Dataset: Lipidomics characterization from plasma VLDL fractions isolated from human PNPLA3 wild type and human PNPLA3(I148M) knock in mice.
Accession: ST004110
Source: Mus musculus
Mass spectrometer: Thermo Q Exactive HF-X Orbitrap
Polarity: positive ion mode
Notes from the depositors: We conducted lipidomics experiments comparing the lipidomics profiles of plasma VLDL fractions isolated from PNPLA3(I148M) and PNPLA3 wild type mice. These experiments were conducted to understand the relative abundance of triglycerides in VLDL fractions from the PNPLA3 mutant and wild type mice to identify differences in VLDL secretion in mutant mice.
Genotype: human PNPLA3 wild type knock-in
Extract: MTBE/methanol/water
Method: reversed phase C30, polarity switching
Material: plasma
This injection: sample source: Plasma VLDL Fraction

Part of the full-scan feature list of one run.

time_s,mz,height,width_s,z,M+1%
1147,209.165,1.5e5,83,-,-
1147,222.135,1.3e5,33,-,-
1147,225.207,1.1e5,4,-,-
1148,240.181,1.4e5,7,-,-
1148,217.120,1.3e5,25,-,-
1149,606.602,1.1e5,9,-,-
1150,1017.894,3.4e5,7,1,67
1150,995.913,2.9e5,5,-,-
1150,262.113,1.3e5,14,-,-
1150,743.678,1.2e5,10,-,-
1150,211.169,1.2e5,5,-,-
1151,986.890,2.9e5,135,-,-
1151,281.172,1.5e5,111,-,-
1151,341.157,1.5e5,42,-,-
1151,240.153,1.4e5,20,-,-
1151,339.214,1.4e5,13,-,-
1151,497.425,1.4e5,6,-,-
1151,302.234,1.3e5,12,-,-
1151,337.160,1.3e5,11,-,-
1151,266.148,1.2e5,9,-,-
1151,590.607,1.1e5,11,-,-
1152,680.579,3.0e5,117,-,-
1152,562.576,2.1e5,69,-,-
1152,265.004,1.7e5,34,-,-
1152,229.105,1.6e5,128,-,-
1152,637.625,1.5e5,25,-,-
1152,429.319,1.4e5,12,-,-
1152,210.099,1.3e5,7,-,-
1152,476.307,1.3e5,16,-,-
1152,875.757,1.3e5,5,-,-
1152,522.508,1.2e5,18,-,-
1152,692.615,1.1e5,20,-,-
1152,240.190,1.0e5,18,-,-
1152,409.372,1.0e5,6,-,-
1152,591.565,4.4e5,147,-,-
1152,251.125,1.4e5,16,-,-
1152,1071.939,1.1e5,8,-,-
1153,301.126,1.4e5,47,-,-
1153,466.375,1.3e5,11,-,-
1153,281.234,1.2e5,15,-,-
1154,413.324,1.7e5,10,-,-
1154,668.618,1.2e5,19,-,-
1154,251.223,1.1e5,5,-,-
1156,573.901,1.9e5,7,-,-
1156,204.124,1.7e5,16,-,-
1156,285.192,1.2e5,8,-,-
1157,378.321,1.4e5,17,-,-
1158,308.243,2.1e5,247,-,-
1158,740.579,1.5e5,5,-,-
1158,291.254,1.4e5,14,-,-
1158,335.978,1.3e5,7,-,-
1158,273.131,1.1e5,14,-,-
1158,265.177,1.1e5,7,-,-
1159,265.133,1.2e5,12,-,-
1159,272.186,1.2e5,23,-,-
1159,257.114,1.2e5,33,-,-
1159,531.525,1.6e5,26,-,-
1159,338.108,1.4e5,31,-,-
1159,689.693,1.3e5,14,-,-
1159,243.182,1.0e5,13,-,-
1160,240.153,1.7e5,8,-,-
1160,278.269,1.5e5,30,-,-
1160,230.248,1.4e5,28,-,-
1160,327.202,1.2e5,11,-,-
1160,321.204,1.1e5,13,-,-
1161,814.715,1.6e5,11,-,-
1161,354.285,1.4e5,6,-,-
1161,230.175,1.2e5,38,-,-
1162,966.756,2.6e5,4,1,59
1162,549.537,1.6e5,51,-,-
1162,679.635,1.5e5,14,-,-
1162,444.324,1.2e5,17,-,-
1163,219.145,2.4e5,503,-,-
1163,735.638,1.7e5,87,-,-
1163,672.527,1.2e5,10,-,-
1163,210.085,1.2e5,12,-,-
1163,686.657,1.2e5,16,-,-
1164,437.193,2.3e5,116,-,-
1164,327.178,2.0e5,214,-,-
1164,263.187,1.3e5,29,-,-
1164,725.688,1.3e5,5,-,-
1164,392.288,1.1e5,5,-,-
1165,360.324,1.6e5,18,-,-
1165,293.172,1.4e5,15,-,-
1165,228.146,1.1e5,4,-,-
1166,916.740,2.0e5,10,1,70
1166,369.350,1.5e5,21,-,-
1166,311.145,1.4e5,25,-,-
1166,669.629,1.3e5,16,-,-
1166,215.139,1.1e5,4,-,-
1166,668.618,1.1e5,11,-,-
1166,875.757,1.1e5,9,-,-
1166,766.717,1.4e5,16,-,-
1166,297.203,1.3e5,26,-,-
1166,210.099,1.3e5,11,-,-
1166,293.197,1.3e5,13,-,-
1166,288.130,1.1e5,5,-,-
1167,1071.939,1.4e5,9,-,-
1167,333.240,1.2e5,5,-,-
1168,740.579,1.5e5,26,-,-
1168,746.662,1.4e5,17,-,-
1168,241.070,1.3e5,52,-,-
1168,513.420,1.3e5,36,-,-
1168,262.050,1.0e5,5,-,-
1169,717.724,1.1e5,6,-,-
1171,266.148,1.5e5,21,-,-
1171,258.156,1.5e5,22,-,-
1171,483.272,1.4e5,33,-,-
1171,248.112,1.2e5,11,-,-
1171,216.146,1.2e5,18,-,-
1171,440.385,1.2e5,18,-,-
1172,620.599,1.6e5,18,-,-
1172,430.364,1.5e5,11,-,-
1172,240.181,1.5e5,13,-,-
1172,801.495,1.3e5,27,-,-
1173,725.688,1.6e5,13,-,-
1173,245.136,1.5e5,75,-,-
1173,302.234,1.5e5,11,-,-
1173,212.176,1.4e5,33,-,-
1173,267.144,1.3e5,15,-,-
1173,278.269,1.2e5,8,-,-
1173,294.228,1.2e5,25,-,-
1173,273.156,1.1e5,6,-,-
1173,561.572,4.3e5,113,-,-
1173,947.710,2.0e5,6,1,72
1173,452.358,1.7e5,76,-,-
1173,343.246,1.6e5,111,-,-
1173,634.633,1.4e5,15,-,-
1173,406.293,1.4e5,19,-,-
1173,201.123,1.2e5,23,-,-
1173,242.125,1.1e5,8,-,-
1173,235.118,1.1e5,4,-,-
1174,453.326,2.0e5,420,-,-
1174,866.724,1.8e5,29,-,-
1174,365.192,1.8e5,64,-,-
1174,743.678,1.3e5,9,-,-
1174,559.557,1.2e5,9,-,-
1175,267.157,1.9e5,25,-,-
1175,535.503,1.3e5,15,-,-
1176,997.726,1.7e5,4,-,-
1176,349.235,1.0e5,7,-,-
1177,321.264,1.6e5,42,-,-
1177,675.659,1.5e5,6,-,-
1177,264.181,1.4e5,15,-,-
1177,335.219,1.3e5,11,-,-
1178,293.209,1.4e5,18,-,-
1178,432.238,1.3e5,8,-,-
1178,295.224,1.3e5,7,-,-
1178,329.245,1.2e5,9,-,-
1178,225.207,1.2e5,7,-,-
1179,341.266,3.8e5,363,-,-
1179,816.710,2.6e5,11,1,58
1179,282.118,2.0e5,81,-,-
1179,240.181,1.4e5,11,-,-
1179,341.157,1.3e5,4,-,-
1179,315.123,1.2e5,14,-,-
1179,730.658,1.2e5,6,-,-
1180,893.743,3.6e5,9,1,42
1180,243.145,3.2e5,262,-,-
1180,897.695,1.8e5,11,-,-
1180,204.124,1.7e5,32,-,-
1180,283.070,1.6e5,42,-,-
1180,381.341,1.6e5,26,-,-
1180,223.070,1.5e5,12,-,-
1180,243.019,1.4e5,5,-,-
1180,275.147,1.3e5,22,-,-
1180,279.158,1.3e5,5,-,-
1180,393.298,1.1e5,11,-,-
1181,633.631,2.6e5,108,-,-
1181,210.160,1.8e5,49,-,-
1181,222.171,1.5e5,8,-,-
1181,228.146,1.5e5,11,-,-
1181,210.085,1.4e5,9,-,-
1181,392.288,1.3e5,11,-,-
1181,265.133,1.2e5,8,-,-
1181,453.398,1.8e5,59,-,-
1181,689.643,1.5e5,82,-,-
1181,305.157,1.4e5,19,-,-
1181,686.657,1.4e5,23,-,-
1181,265.127,1.1e5,7,-,-
1182,660.609,1.2e5,9,-,-
1182,360.324,1.2e5,8,-,-
1183,281.234,1.2e5,9,-,-
1183,257.114,1.1e5,5,-,-
1184,311.256,2.0e5,239,-,-
1184,201.124,1.3e5,13,-,-
1184,216.159,1.3e5,9,-,-
1184,220.106,1.0e5,10,-,-
1185,443.183,3.5e5,160,-,-
1185,240.171,2.2e5,106,-,-
1185,268.140,2.0e5,209,-,-
1185,744.673,1.9e5,234,-,-
1185,291.254,1.7e5,24,-,-
1185,341.112,1.7e5,47,-,-
1185,323.183,1.7e5,214,-,-
1185,266.148,1.6e5,4,-,-
1185,279.158,1.5e5,11,-,-
1185,210.098,1.5e5,7,-,-
1185,333.240,1.4e5,16,-,-
1185,301.126,1.3e5,15,-,-
1185,215.139,1.3e5,16,-,-
1185,476.307,1.2e5,34,-,-
1185,266.139,1.2e5,5,-,-
1185,667.663,1.1e5,7,-,-
1186,231.120,2.4e5,73,-,-
1186,689.693,1.9e5,10,-,-
1186,214.180,1.7e5,113,-,-
1186,251.125,1.4e5,25,-,-
1187,277.069,1.6e5,29,-,-
1187,258.156,1.5e5,24,-,-
1187,277.202,1.4e5,25,-,-
1187,413.324,1.2e5,9,-,-
1188,226.099,2.6e5,145,-,-
1188,973.727,2.5e5,6,-,-
1188,207.149,1.5e5,6,-,-
1188,293.209,1.5e5,11,-,-
1188,535.503,1.3e5,9,-,-
1189,294.939,1.7e5,135,-,-
1189,637.625,1.6e5,28,-,-
1189,279.144,1.3e5,16,-,-
1190,443.335,3.4e5,357,-,-
1190,325.162,2.5e5,401,-,-
1190,329.193,2.5e5,182,-,-
1190,341.157,1.5e5,11,-,-
1190,634.633,1.3e5,8,-,-
1190,743.678,1.1e5,9,-,-
1191,873.695,4.5e5,8,1,65
1191,331.209,2.2e5,257,-,-
1191,429.319,1.4e5,28,-,-
1192,297.122,3.5e5,212,-,-
1192,659.605,2.3e5,108,-,-
1192,705.592,2.2e5,263,-,-
1192,335.978,1.7e5,15,-,-
1192,246.120,1.6e5,161,-,-
1192,230.248,1.6e5,9,-,-
1192,746.563,1.4e5,25,-,-
1192,270.156,1.3e5,6,-,-
1193,989.794,2.0e5,6,-,-
1193,897.695,2.0e5,9,-,-
1193,751.633,1.6e5,60,-,-
1193,939.777,1.6e5,6,-,-
1194,372.280,1.8e5,91,-,-
1194,283.070,1.4e5,18,-,-
1195,255.218,2.2e5,359,-,-
1195,770.690,2.1e5,113,-,-
1195,713.656,1.7e5,109,-,-
1195,406.293,1.5e5,11,-,-
1195,672.526,1.3e5,6,-,-
1195,393.298,1.1e5,7,-,-
1195,357.152,1.1e5,6,-,-
1195,309.203,1.9e5,320,-,-
1195,321.264,1.7e5,25,-,-
1195,353.193,1.2e5,6,-,-
1195,518.260,1.0e5,7,-,-
1196,942.756,3.4e5,5,1,91
1196,421.352,1.9e5,142,-,-
1196,295.213,1.7e5,121,-,-
1196,369.350,1.7e5,31,-,-
1196,293.172,1.6e5,32,-,-
1197,283.224,2.7e5,273,-,-
1197,224.963,1.5e5,69,-,-
1197,210.099,1.4e5,15,-,-
1198,965.793,2.6e5,14,1,81
1198,337.234,2.1e5,259,-,-
1198,351.330,2.1e5,328,-,-
1198,628.500,1.8e5,24,-,-
1198,263.187,1.7e5,6,-,-
1198,293.197,1.6e5,6,-,-
1198,496.385,1.5e5,61,-,-
1198,201.124,1.4e5,7,-,-
1198,243.182,1.3e5,10,-,-
1199,224.159,1.3e5,11,-,-
1199,264.181,1.3e5,9,-,-
1199,545.541,1.2e5,8,-,-
1200,665.599,2.0e5,67,-,-
1200,965.700,2.0e5,4,-,-
1200,263.149,1.7e5,98,-,-
1200,409.372,1.6e5,14,-,-
1200,329.157,1.5e5,20,-,-
1200,295.224,1.4e5,9,-,-
1200,278.269,1.4e5,8,-,-
1201,590.607,1.9e5,33,-,-
1201,339.214,1.4e5,31,-,-
1201,816.711,1.4e5,11,-,-
1202,291.254,1.6e5,5,-,-
1202,409.312,3.2e5,140,-,-
1202,367.171,1.5e5,6,-,-
1202,302.234,1.3e5,16,-,-
1202,209.165,1.2e5,15,-,-
1203,272.186,1.6e5,46,-,-
1204,221.101,1.9e5,110,-,-
1204,309.131,1.8e5,206,-,-
1204,438.228,1.7e5,9,-,-
1204,373.183,1.7e5,22,-,-
1204,414.270,1.6e5,46,-,-
1204,483.272,1.5e5,30,-,-
1204,429.319,1.3e5,9,-,-
1204,535.503,1.3e5,6,-,-
1204,333.240,1.3e5,7,-,-
1205,381.150,1.9e5,82,-,-
1206,873.696,4.7e5,5,1,70
1206,542.427,2.1e5,113,-,-
1206,210.085,1.6e5,13,-,-
1206,228.146,1.3e5,19,-,-
1206,262.113,1.1e5,10,-,-
1207,842.724,4.4e5,8,1,61
1207,713.656,2.0e5,17,-,-
1207,281.172,1.5e5,12,-,-
1207,216.160,1.2e5,7,-,-
1208,406.329,3.7e5,164,-,-
1208,973.728,2.4e5,5,-,-
1208,744.674,2.0e5,28,-,-
1208,751.633,1.8e5,14,-,-
1208,452.358,1.6e5,19,-,-
1208,212.176,1.6e5,11,-,-
1208,559.557,1.5e5,10,-,-
1208,406.293,1.4e5,23,-,-
1208,281.234,1.3e5,25,-,-
1208,859.762,1.2e5,11,-,-
1209,255.182,3.3e5,158,-,-
1209,295.188,2.5e5,294,-,-
1209,244.141,1.9e5,123,-,-
1209,679.635,1.7e5,14,-,-
1209,265.004,1.5e5,23,-,-
1209,1071.940,1.4e5,22,-,-
1209,309.167,1.4e5,8,-,-
1209,262.050,1.4e5,16,-,-
1209,240.153,1.4e5,29,-,-
1209,518.260,1.3e5,15,-,-
1209,240.108,1.2e5,8,-,-
1209,248.124,2.1e5,115,-,-
1209,245.136,1.8e5,53,-,-
1209,252.145,1.7e5,145,-,-
1209,381.340,1.6e5,7,-,-
1209,212.140,1.2e5,8,-,-
1210,823.680,3.7e5,7,1,56
1210,356.285,2.0e5,206,-,-
1210,615.488,1.8e5,17,-,-
1210,340.332,1.7e5,98,-,-
1210,222.135,1.7e5,62,-,-
1210,689.643,1.7e5,19,-,-
1210,740.579,1.7e5,25,-,-
1210,243.019,1.5e5,11,-,-
1211,619.596,3.9e5,113,-,-
1211,906.755,3.3e5,5,-,-
1211,344.176,3.1e5,237,-,-
1211,285.167,2.5e5,384,-,-
1211,932.771,2.3e5,4,-,-
1211,339.178,2.0e5,470,-,-
1211,453.398,1.4e5,26,-,-
1212,792.708,4.4e5,9,1,58
1212,269.197,2.6e5,180,-,-
1212,875.756,1.9e5,46,-,-
1212,766.719,1.7e5,22,-,-
1213,214.180,1.6e5,23,-,-
1213,278.160,1.6e5,83,-,-
1214,339.214,1.8e5,8,-,-
1214,477.478,1.6e5,23,-,-
1214,207.149,1.4e5,6,-,-
1215,915.777,2.7e5,15,1,73
1215,267.144,1.1e5,7,-,-
1216,261.196,1.7e5,39,-,-
1216,301.126,1.7e5,12,-,-
1216,407.335,1.4e5,4,-,-
1216,891.684,2.5e5,6,-,-
1216,226.130,1.9e5,106,-,-
1216,620.599,1.7e5,19,-,-
1216,254.161,1.7e5,8,-,-
1216,510.404,1.7e5,22,-,-
1216,686.657,1.4e5,15,-,-
1216,321.204,1.3e5,6,-,-
1217,880.719,3.2e5,5,-,-
1217,321.264,1.9e5,6,-,-
1217,335.219,1.8e5,35,-,-
1217,341.157,1.7e5,17,-,-
1217,975.742,1.7e5,6,-,-
1217,293.208,1.4e5,11,-,-
1217,993.813,1.2e5,5,-,-
1217,217.684,1.1e5,4,-,-
1218,313.162,2.0e5,150,-,-
1219,949.727,3.0e5,5,-,-
1219,212.159,2.6e5,140,-,-
1219,268.140,1.8e5,13,-,-
1219,814.715,1.6e5,14,-,-
1219,996.802,1.5e5,8,-,-
1220,272.155,3.2e5,137,-,-
1220,633.631,2.1e5,25,-,-
1220,384.347,1.8e5,41,-,-
1220,743.678,1.7e5,25,-,-
1220,264.181,1.6e5,6,-,-
1220,283.070,1.4e5,8,-,-
1220,337.160,1.4e5,24,-,-
1221,261.242,1.7e5,28,-,-
1221,281.160,1.6e5,6,-,-
1221,256.227,1.5e5,8,-,-
1221,466.376,1.2e5,6,-,-
1222,917.700,3.3e5,9,1,72
1222,323.145,1.9e5,126,-,-
1222,297.203,1.6e5,8,-,-
1222,341.112,1.6e5,9,-,-
